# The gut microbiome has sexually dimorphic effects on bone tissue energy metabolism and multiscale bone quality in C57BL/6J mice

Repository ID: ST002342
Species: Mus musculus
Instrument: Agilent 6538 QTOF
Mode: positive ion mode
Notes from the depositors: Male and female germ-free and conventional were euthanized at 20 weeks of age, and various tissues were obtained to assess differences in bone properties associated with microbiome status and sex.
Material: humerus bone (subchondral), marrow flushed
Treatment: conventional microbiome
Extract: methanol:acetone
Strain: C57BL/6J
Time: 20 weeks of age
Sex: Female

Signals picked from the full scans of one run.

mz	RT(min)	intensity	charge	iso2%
200.064	4.70	1.0e4	-	-
192.121	4.73	7.2e4	-	-
776.548	4.73	4.5e4	1	-
774.534	4.73	2.2e4	-	-
361.031	4.73	1.5e4	-	-
748.516	4.75	7.3e4	1	-
345.061	4.75	2.4e4	-	-
770.503	4.75	1.8e4	1	-
267.107	4.75	1.4e4	-	-
798.527	4.75	1.2e4	-	-
724.516	4.77	6.5e4	1	-
752.547	4.77	5.1e4	1	-
176.035	4.77	4.3e4	-	-
750.535	4.77	3.3e4	1	-
778.565	4.77	1.6e4	1	-
746.501	4.77	1.4e4	-	-
329.087	4.77	1.3e4	-	-
792.543	4.79	2.5e5	1	18
814.527	4.79	6.1e4	1	21
790.527	4.79	4.5e4	-	-
923.611	4.79	3.2e4	1	-
831.508	4.79	2.1e4	1	-
139.121	4.79	1.7e4	-	-
768.544	4.82	1.1e5	1	-
764.510	4.82	9.2e4	1	-
162.109	4.82	7.9e4	-	-
786.494	4.82	2.4e4	-	-
806.497	4.82	1.8e4	1	-
788.505	4.82	1.5e4	1	-
899.614	4.82	1.5e4	1	-
802.472	4.82	1.5e4	-	-
895.583	4.82	1.2e4	-	-
766.531	4.84	3.4e4	1	-
740.517	4.84	2.7e4	1	75
728.547	4.84	2.2e4	-	-
754.561	4.84	1.8e4	-	-
726.530	4.84	1.7e4	-	-
332.198	4.84	1.6e4	-	-
796.572	4.84	1.6e4	-	-
307.108	4.84	1.4e4	-	-
